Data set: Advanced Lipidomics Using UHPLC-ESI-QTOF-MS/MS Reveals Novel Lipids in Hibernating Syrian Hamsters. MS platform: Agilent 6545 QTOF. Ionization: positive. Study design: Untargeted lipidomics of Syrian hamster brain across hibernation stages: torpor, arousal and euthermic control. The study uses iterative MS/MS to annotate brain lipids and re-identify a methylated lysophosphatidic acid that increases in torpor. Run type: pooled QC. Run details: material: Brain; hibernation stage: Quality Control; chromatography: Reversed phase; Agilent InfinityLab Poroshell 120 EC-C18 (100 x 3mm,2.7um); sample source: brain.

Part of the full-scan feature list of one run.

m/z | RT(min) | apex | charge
732.556 | 7.56 | 2.4e6 | 1
790.609 | 7.56 | 9.0e5 | 1
754.536 | 7.56 | 1.4e5 | 1
788.544 | 7.60 | 8.5e4 | 1
810.525 | 7.60 | 2.0e4 | 1
832.587 | 7.65 | 7.3e5 | 1
890.640 | 7.65 | 2.8e5 | 1
854.567 | 7.65 | 5.0e4 | 1
840.554 | 7.65 | 2.9e4 | 1
764.525 | 7.66 | 7.1e5 | 1
822.576 | 7.66 | 7.9e4 | 1
1528.036 | 7.66 | 1.1e4 | 1
786.505 | 7.68 | 1.4e5 | 1
808.486 | 7.68 | 2.6e4 | 1
782.572 | 7.78 | 4.7e6 | 1
840.625 | 7.78 | 1.4e6 | 1
804.553 | 7.78 | 3.2e5 | 1
1564.130 | 7.78 | 2.0e4 | 1
820.525 | 7.78 | 1.8e4 | 1
690.506 | 7.78 | 1.2e4 | 1
1514.114 | 7.78 | 9.7e3 | 1
790.540 | 7.86 | 2.4e5 | 1
812.535 | 7.86 | 4.2e4 | 1
705.590 | 7.86 | 1.9e4 | 1
848.591 | 7.88 | 2.1e4 | 1
834.515 | 7.88 | 1.2e4 | 1
821.581 | 7.93 | 2.2e4 | 1
445.368 | 7.95 | 9.2e3 | 1
758.572 | 8.00 | 1.7e6 | 1
808.587 | 8.00 | 8.7e5 | 1
816.624 | 8.00 | 6.0e5 | 1
866.640 | 8.00 | 3.1e5 | 1
780.552 | 8.00 | 1.5e5 | 1
830.567 | 8.00 | 7.3e4 | 1
740.524 | 8.01 | 4.4e5 | 1
762.506 | 8.01 | 6.9e4 | 1
798.575 | 8.01 | 3.3e4 | 1
716.522 | 8.01 | 2.6e4 | 1
784.487 | 8.01 | 1.8e4 | 1
706.538 | 8.01 | 1.6e4 | 1
747.565 | 8.03 | 1.1e5 | 1
820.585 | 8.05 | 9.6e3 | -
717.590 | 8.06 | 2.3e4 | 1
720.554 | 8.18 | 9.4e4 | 1
778.607 | 8.18 | 2.7e4 | 1
766.540 | 8.23 | 3.4e5 | 1
784.586 | 8.23 | 1.5e5 | 1
788.523 | 8.23 | 5.3e4 | 1
842.638 | 8.23 | 4.8e4 | 1
824.591 | 8.23 | 3.4e4 | 1
773.580 | 8.23 | 3.1e4 | 1
806.567 | 8.23 | 1.1e4 | 1
810.503 | 8.25 | 2.1e4 | 1
790.575 | 8.25 | 1.2e4 | 1
797.581 | 8.26 | 5.3e4 | 1
820.585 | 8.33 | 1.4e4 | 1
761.581 | 8.35 | 1.9e4 | 1
102.128 | 8.41 | 2.4e4 | -
125.107 | 8.41 | 1.8e4 | -
796.585 | 8.43 | 9.4e3 | -
746.570 | 8.45 | 1.4e5 | 1
111.092 | 8.45 | 1.4e4 | -
742.538 | 8.46 | 2.3e4 | 1
804.623 | 8.51 | 5.2e4 | 1
748.529 | 8.55 | 4.8e5 | 1
770.510 | 8.55 | 9.9e4 | 1
806.580 | 8.55 | 9.7e4 | 1
792.491 | 8.55 | 2.6e4 | 1
784.586 | 8.56 | 1.8e5 | 1
808.586 | 8.56 | 1.3e5 | 1
842.639 | 8.56 | 8.4e4 | 1
866.638 | 8.56 | 5.8e4 | 1
792.590 | 8.56 | 1.7e4 | 1
830.567 | 8.56 | 9.3e3 | 1
787.600 | 8.58 | 2.6e4 | 1
429.373 | 8.60 | 1.6e4 | -
778.538 | 8.60 | 1.1e4 | 1
811.598 | 8.63 | 1.5e4 | 1
838.559 | 8.65 | 1.9e4 | -
605.550 | 8.66 | 1.2e4 | 1
772.585 | 8.70 | 1.7e4 | 1
796.584 | 8.75 | 2.6e4 | 1
718.574 | 8.75 | 2.2e4 | 1
774.544 | 8.76 | 2.5e5 | 1
796.525 | 8.76 | 4.4e4 | 1
818.507 | 8.76 | 1.6e4 | 1
854.638 | 8.76 | 1.1e4 | 1
832.596 | 8.78 | 4.9e4 | 1
766.581 | 8.80 | 2.5e5 | 1
802.653 | 8.80 | 1.5e5 | 1
810.600 | 8.80 | 1.5e4 | -
744.598 | 8.81 | 4.9e4 | 1
726.588 | 8.81 | 3.5e4 | 1
766.539 | 8.85 | 2.9e4 | 1
750.543 | 8.90 | 4.1e4 | 1
429.373 | 8.91 | 1.3e4 | -
668.619 | 8.93 | 1.8e4 | 1
139.123 | 8.95 | 9.9e3 | -
596.574 | 8.96 | 4.9e5 | 1
560.501 | 8.96 | 4.7e4 | 1
538.519 | 8.96 | 4.1e4 | 1
520.509 | 8.96 | 2.9e4 | 1
768.491 | 8.96 | 1.6e4 | 1
792.593 | 8.96 | 1.3e4 | -
724.529 | 8.98 | 2.8e5 | 1
746.510 | 8.98 | 4.6e4 | 1
782.581 | 9.00 | 4.5e4 | 1
700.527 | 9.00 | 1.5e4 | 1
768.590 | 9.01 | 5.0e4 | 1
754.539 | 9.01 | 1.1e4 | 1
826.643 | 9.01 | 1.0e4 | 1
731.609 | 9.06 | 4.6e6 | 1
753.590 | 9.06 | 4.9e5 | 1
789.659 | 9.06 | 4.1e4 | 1
769.562 | 9.06 | 2.1e4 | 1
835.593 | 9.06 | 1.6e4 | 1
842.638 | 9.06 | 1.4e4 | 1
784.585 | 9.08 | 3.6e4 | 1
1462.204 | 9.08 | 1.5e4 | 1
1484.184 | 9.08 | 9.5e3 | 1
1465.170 | 9.11 | 8.7e4 | 1
1487.149 | 9.11 | 2.3e4 | 1
840.574 | 9.11 | 2.2e4 | 1
755.071 | 9.11 | 1.4e4 | 1
838.556 | 9.13 | 2.0e4 | 1
1468.136 | 9.16 | 4.1e5 | 1
1490.115 | 9.16 | 4.6e4 | 1
734.574 | 9.18 | 9.1e6 | 1
792.625 | 9.18 | 2.2e6 | 1
757.054 | 9.18 | 2.2e4 | -
756.553 | 9.20 | 5.0e5 | 1
1484.106 | 9.20 | 3.8e4 | 1
1506.087 | 9.20 | 1.2e4 | 1
772.526 | 9.23 | 9.0e4 | 1
750.545 | 9.25 | 3.9e5 | 1
810.602 | 9.25 | 2.2e5 | 1
868.654 | 9.25 | 4.5e4 | 1
794.507 | 9.25 | 1.2e4 | 1
808.596 | 9.26 | 2.2e4 | 1
832.582 | 9.26 | 9.8e3 | 1
790.560 | 9.30 | 6.9e4 | 1
812.541 | 9.30 | 1.6e4 | 1
892.655 | 9.33 | 1.9e5 | 1
1494.148 | 9.33 | 6.2e4 | 1
856.583 | 9.33 | 4.2e4 | 1
786.657 | 9.33 | 3.7e4 | 1
834.603 | 9.35 | 1.0e6 | 1
728.604 | 9.36 | 6.9e4 | 1
1510.150 | 9.36 | 1.6e4 | 1
710.593 | 9.36 | 9.8e3 | 1
622.589 | 9.38 | 1.0e5 | 1
1594.178 | 9.38 | 4.5e4 | 1
564.535 | 9.41 | 6.3e4 | 1
546.524 | 9.41 | 3.3e4 | 1
760.591 | 9.46 | 1.1e7 | 1
1520.167 | 9.46 | 1.1e6 | 1
1542.646 | 9.46 | 1.2e4 | 1
1542.146 | 9.48 | 9.7e4 | 1
1162.356 | 9.48 | 2.1e4 | 2
783.070 | 9.51 | 4.1e4 | -
782.569 | 9.53 | 6.5e5 | 1
864.570 | 9.53 | 2.5e4 | 1
818.641 | 9.55 | 2.2e6 | 1
768.554 | 9.56 | 3.9e4 | 1
798.541 | 9.56 | 3.5e4 | 1
860.616 | 9.56 | 2.1e4 | 1
726.543 | 9.60 | 1.2e4 | -
663.454 | 9.61 | 1.7e5 | 1
816.572 | 9.61 | 1.0e4 | 1
721.509 | 9.63 | 5.2e5 | 1
1552.131 | 9.65 | 2.8e4 | 1
1546.176 | 9.65 | 1.0e4 | 1
1574.111 | 9.66 | 1.1e4 | 1
792.556 | 9.70 | 1.1e6 | 1
814.537 | 9.70 | 2.1e5 | 1
836.518 | 9.70 | 2.6e4 | 1
1584.099 | 9.70 | 2.3e4 | 1
1606.080 | 9.70 | 1.2e4 | 1
850.607 | 9.71 | 9.6e4 | 1
1578.145 | 9.71 | 1.1e4 | 1
786.603 | 9.75 | 2.3e6 | 1
844.656 | 9.76 | 7.0e5 | 1
826.676 | 9.76 | 1.2e4 | 1
808.584 | 9.78 | 1.3e5 | 1
718.539 | 9.81 | 1.5e5 | 1
740.520 | 9.81 | 2.5e4 | 1
776.594 | 9.81 | 1.7e4 | 1
848.556 | 9.85 | 9.8e3 | 1
810.603 | 9.86 | 2.1e6 | 1
868.656 | 9.86 | 7.4e5 | 1
832.584 | 9.86 | 1.8e5 | 1
818.571 | 9.88 | 1.0e4 | 1
750.543 | 9.98 | 1.7e4 | 1
726.543 | 9.98 | 9.6e3 | 1
748.585 | 10.01 | 2.8e4 | 1
733.622 | 10.03 | 7.4e4 | 1
573.466 | 10.06 | 5.3e4 | 1
788.518 | 10.08 | 1.7e4 | 1
744.555 | 10.10 | 2.7e5 | 1
766.536 | 10.11 | 4.7e4 | 1
